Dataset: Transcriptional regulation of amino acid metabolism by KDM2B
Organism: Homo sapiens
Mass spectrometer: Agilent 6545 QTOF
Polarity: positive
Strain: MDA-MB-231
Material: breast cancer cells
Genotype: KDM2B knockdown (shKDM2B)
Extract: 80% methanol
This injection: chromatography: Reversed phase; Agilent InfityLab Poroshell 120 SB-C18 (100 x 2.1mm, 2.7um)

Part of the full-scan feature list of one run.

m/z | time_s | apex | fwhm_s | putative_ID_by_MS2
427.117 | 911 | 4.0e7 | 5 |
279.206 | 917 | 9.8e7 | 4 |
219.174 | 917 | 1.1e7 | 4 |
324.263 | 917 | 6.1e6 | 4 |
557.406 | 917 | 1.8e6 | 3 | C32H53N4O4+
277.179 | 918 | 7.8e6 | 4 |
249.184 | 919 | 1.3e7 | 4 |
258.279 | 920 | 5.8e7 | 4 |
332.330 | 920 | 7.2e6 | 5 |
228.195 | 928 | 4.5e6 | 26 | C13H26NO2+
307.201 | 931 | 1.7e6 | 4 |
425.137 | 931 | 3.5e6 | 5 |
332.330 | 935 | 1.2e7 | 4 |
279.158 | 936 | 1.7e7 | 4 |
324.216 | 936 | 2.5e6 | 4 |
181.049 | 937 | 2.3e6 | 5 |
163.038 | 937 | 1.9e6 | 5 |
313.143 | 938 | 1.4e7 | 5 | C19H20O4 [M+H]+
358.201 | 938 | 2.7e6 | 4 | C21H28NO4+
91.054 | 938 | 1.7e6 | 5 |
307.201 | 940 | 3.1e7 | 5 |
219.174 | 940 | 2.1e7 | 5 |
338.231 | 940 | 5.2e6 | 4 | C19H32NO4+
247.169 | 940 | 3.6e6 | 4 | C16H23O2+
310.201 | 941 | 4.3e7 | 4 |
503.148 | 941 | 3.9e6 | 6 |
352.259 | 941 | 2.6e6 | 5 |
279.158 | 944 | 6.7e6 | 5 |
253.226 | 945 | 1.7e6 | 7 |
200.201 | 946 | 6.6e6 | 4 | C12H26NO+
291.206 | 951 | 5.5e7 | 5 |
336.263 | 951 | 9.2e6 | 5 |
581.404 | 951 | 2.6e6 | 3 |
313.188 | 951 | 1.7e6 | 3 |
219.174 | 952 | 5.6e7 | 5 |
236.200 | 952 | 1.9e6 | 4 | C15H26NO+
284.331 | 956 | 2.7e6 | 4 |
285.242 | 960 | 1.6e7 | 6 | C17H33O3+
271.226 | 960 | 1.6e7 | 6 | C16H31O3+
288.252 | 960 | 6.0e6 | 6 | C16H34NO3+
316.283 | 960 | 3.4e6 | 6 |
293.174 | 962 | 1.8e6 | 5 |
360.361 | 966 | 3.4e6 | 4 |
399.250 | 966 | 3.3e6 | 4 |
255.231 | 968 | 3.2e6 | 7 | C16H31O2+
310.237 | 970 | 8.8e6 | 4 | C18H32NO3+
319.201 | 971 | 6.1e6 | 5 |
371.325 | 975 | 4.1e6 | 5 | C21H43N2O3+
360.361 | 979 | 6.1e6 | 4 | C25H46N+
288.252 | 979 | 3.1e6 | 4 | C16H34NO3+
271.226 | 979 | 2.5e6 | 4 |
285.241 | 979 | 1.8e6 | 5 | C17H33O3+
304.248 | 980 | 3.8e6 | 4 |
271.226 | 990 | 5.1e6 | 4 |
285.241 | 990 | 2.7e6 | 5 | C17H33O3+
288.253 | 990 | 2.0e6 | 4 | C16H34NO3+
284.294 | 991 | 2.0e6 | 10 |
281.247 | 992 | 2.2e6 | 4 | C18H33O2+
255.231 | 996 | 1.6e6 | 5 |
228.195 | 997 | 9.6e6 | 11 | C13H26NO2+
244.190 | 997 | 3.4e6 | 11 | C13H26NO3+
431.383 | 997 | 1.9e6 | 9 |
173.984 | 1001 | 4.3e6 | 402 |
271.226 | 1005 | 4.5e6 | 4 | C16H31O3+
285.241 | 1005 | 2.1e6 | 4 |
338.341 | 1019 | 1.0e8 | 13 | C22H44NO+
383.399 | 1019 | 1.1e7 | 13 |
299.258 | 1019 | 7.6e6 | 7 | C18H35O3+
675.676 | 1019 | 6.1e6 | 9 | C44H87N2O2+
313.273 | 1019 | 6.0e6 | 7 | C19H37O3+
355.368 | 1019 | 1.8e6 | 17 |
219.174 | 1019 | 1.8e6 | 8 |
316.283 | 1020 | 3.5e6 | 8 | C18H38NO3+
283.263 | 1021 | 2.3e6 | 11 |
271.226 | 1021 | 2.5e6 | 4 | C16H31O3+
288.253 | 1021 | 1.6e6 | 4 |
251.046 | 1024 | 9.5e6 | 3 |
363.171 | 1024 | 5.7e6 | 3 |
408.228 | 1024 | 2.7e6 | 3 |
376.342 | 1026 | 7.1e6 | 7 |
359.314 | 1026 | 4.2e6 | 7 | MG 18:0, C21H42O4 [M+H]+
310.310 | 1026 | 1.1e7 | 8 |
502.316 | 1030 | 2.4e6 | 3 |
379.237 | 1033 | 4.6e6 | 3 |
175.985 | 1033 | 1.8e6 | 267 |
316.284 | 1037 | 1.7e6 | 5 |
496.340 | 1040 | 1.9e6 | 5 | C24H51NO7P+
391.283 | 1042 | 1.2e7 | 6 |
436.341 | 1042 | 2.1e6 | 7 |
299.257 | 1047 | 3.0e6 | 5 | C18H35O3+
663.451 | 1051 | 7.0e6 | 27 |
680.479 | 1051 | 3.5e6 | 28 |
708.510 | 1051 | 1.7e6 | 28 |
496.340 | 1053 | 5.8e6 | 5 | C24H51NO7P+
522.354 | 1053 | 3.0e6 | 5 | C26H53NO7P+
343.263 | 1053 | 1.7e6 | 3 |
352.320 | 1054 | 1.6e6 | 6 |
299.258 | 1059 | 2.0e6 | 5 |
419.315 | 1060 | 2.4e7 | 46 | C26H43O4+
464.372 | 1060 | 3.4e6 | 47 | C28H50NO4+
537.535 | 1062 | 1.4e7 | 24 |
570.455 | 1065 | 3.6e6 | 10 | C29H64NO9+
614.483 | 1065 | 3.5e6 | 9 |
522.353 | 1065 | 2.5e6 | 9 |
475.295 | 1065 | 2.1e6 | 12 |
658.507 | 1065 | 2.0e6 | 9 |
336.325 | 1066 | 3.6e6 | 6 |
340.356 | 1067 | 3.2e6 | 10 |
482.403 | 1068 | 2.0e6 | 10 |
526.431 | 1069 | 3.0e6 | 10 | C27H60NO8+
494.319 | 1071 | 5.4e6 | 7 |
456.458 | 1072 | 3.9e6 | 28 |
102.128 | 1072 | 2.1e7 | 215 | C6H16N+
256.263 | 1072 | 1.0e7 | 4 |
356.351 | 1073 | 1.8e6 | 5 | C22H46NO2+
228.195 | 1075 | 2.2e6 | 85 | C13H26NO2+
331.248 | 1077 | 2.3e6 | 29 |
200.164 | 1079 | 2.1e6 | 5 | C11H22NO2+
433.330 | 1080 | 7.2e6 | 36 |
565.566 | 1081 | 1.1e7 | 30 |
88.112 | 1083 | 7.3e6 | 215 |
348.310 | 1083 | 1.0e7 | 4 |
331.284 | 1083 | 1.0e7 | 4 |
585.544 | 1083 | 2.9e6 | 47 |
313.273 | 1083 | 2.5e6 | 5 |
593.596 | 1083 | 1.9e6 | 49 |
353.266 | 1083 | 1.8e6 | 4 |
671.564 | 1083 | 1.7e6 | 47 |
411.401 | 1086 | 6.6e6 | 68 |
282.278 | 1086 | 1.7e6 | 5 |
104.107 | 1088 | 4.4e6 | 9 |
496.419 | 1088 | 1.9e6 | 12 |
540.447 | 1088 | 2.1e6 | 8 |
366.372 | 1093 | 3.0e6 | 10 |
427.433 | 1096 | 1.7e7 | 70 |
363.274 | 1096 | 4.6e6 | 47 |
559.493 | 1096 | 3.6e6 | 47 |
331.248 | 1096 | 2.4e6 | 16 |
101.096 | 1100 | 1.6e6 | 74 |
87.081 | 1102 | 5.9e6 | 81 |
181.038 | 1116 | 3.1e6 | 38 |
149.012 | 1116 | 1.7e7 | 42 |
116.986 | 1117 | 7.3e6 | 41 |
166.985 | 1117 | 2.1e6 | 215 |
105.072 | 1117 | 1.9e6 | 245 |
163.987 | 1125 | 1.9e6 | 49 |
170.096 | 1136 | 6.9e6 | 21 |
179.063 | 1136 | 1.8e6 | 20 |
171.149 | 1138 | 1.1e7 | 30 |
175.090 | 1138 | 5.1e6 | 18 |
133.079 | 1138 | 2.6e6 | 26 |
98.984 | 1141 | 1.6e6 | 73 |
187.126 | 1142 | 2.4e6 | 26 |
164.984 | 1143 | 2.0e7 | 81 |
151.005 | 1143 | 6.9e6 | 71 |
132.958 | 1145 | 4.8e6 | 85 |
118.979 | 1148 | 6.4e6 | 78 |
136.989 | 1169 | 2.3e6 | 87 |
196.002 | 1172 | 9.5e6 | 68 |
173.028 | 1176 | 4.9e6 | 65 |
